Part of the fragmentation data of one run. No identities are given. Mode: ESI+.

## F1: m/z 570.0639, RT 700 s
172.116 : 92, 284.292 : 100, 311.294 : 61, 312.293 : 30, 312.323 : 52, 471.978 : 47, 531.036 : 32, 547.065 : 40, 549.050 : 46, 568.562 : 75

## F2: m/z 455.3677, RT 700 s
170.036 : 82, 174.130 : 100, 193.054 : 82, 194.112 : 88, 195.069 : 81, 223.108 : 86, 284.291 : 82, 289.103 : 89, 369.314 : 100, 448.378 : 93

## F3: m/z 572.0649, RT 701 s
172.117 : 100, 473.962 : 55, 529.029 : 43, 531.030 : 40, 533.045 : 28, 547.060 : 41, 548.047 : 28, 549.049 : 41, 549.076 : 34, 563.067 : 34

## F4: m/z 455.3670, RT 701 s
173.984 : 7, 174.022 : 7, 221.009 : 6, 245.028 : 7, 253.076 : 6, 283.267 : 7, 355.218 : 12, 440.442 : 7, 453.461 : 6, 455.370 : 100

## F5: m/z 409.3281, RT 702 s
147.012 : 19, 149.141 : 13, 171.015 : 16, 196.117 : 15, 197.122 : 14, 199.003 : 14, 319.111 : 14, 345.130 : 14, 407.260 : 100, 407.315 : 23

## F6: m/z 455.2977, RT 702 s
150.092 : 84, 159.991 : 97, 178.029 : 84, 207.015 : 80, 322.165 : 92, 329.085 : 97, 339.282 : 100, 432.136 : 84, 452.528 : 85, 453.179 : 95

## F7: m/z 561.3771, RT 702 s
227.065 : 25, 282.284 : 29, 319.222 : 100, 320.245 : 24, 445.276 : 27, 473.344 : 47, 474.224 : 24, 524.226 : 24, 559.421 : 33, 559.457 : 25

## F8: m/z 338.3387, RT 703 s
149.132 : 100, 153.129 : 43, 156.143 : 39, 156.178 : 27, 167.150 : 25, 170.152 : 25, 254.281 : 24, 296.333 : 42, 297.350 : 26, 321.321 : 32

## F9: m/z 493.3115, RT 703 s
186.889 : 3, 230.124 : 3, 231.075 : 3, 247.247 : 2, 318.792 : 5, 339.289 : 2, 365.182 : 2, 409.160 : 2, 491.380 : 4, 493.317 : 100

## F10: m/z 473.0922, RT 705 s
172.117 : 60, 173.122 : 8, 174.108 : 7, 286.036 : 7, 300.049 : 6, 394.265 : 7, 471.105 : 100, 471.352 : 7

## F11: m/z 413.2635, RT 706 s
151.122 : 25, 183.189 : 27, 189.015 : 59, 190.013 : 25, 195.066 : 28, 207.033 : 31, 301.139 : 100, 302.146 : 42, 411.353 : 37, 413.267 : 56

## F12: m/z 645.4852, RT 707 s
145.030 : 7, 203.105 : 7, 314.284 : 8, 409.275 : 8, 429.293 : 7, 642.411 : 13, 642.954 : 8, 643.493 : 7, 643.537 : 10, 645.491 : 100

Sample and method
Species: Pseudomonas psychrophila
Method: Bruker compact qTOF, 90% methanol
Medium: 10% cheese curd agar
Strain: JB418
Extract: acetonitrile
Study: 20200311 Pseudomonas psychrophila sp JB418 MS2
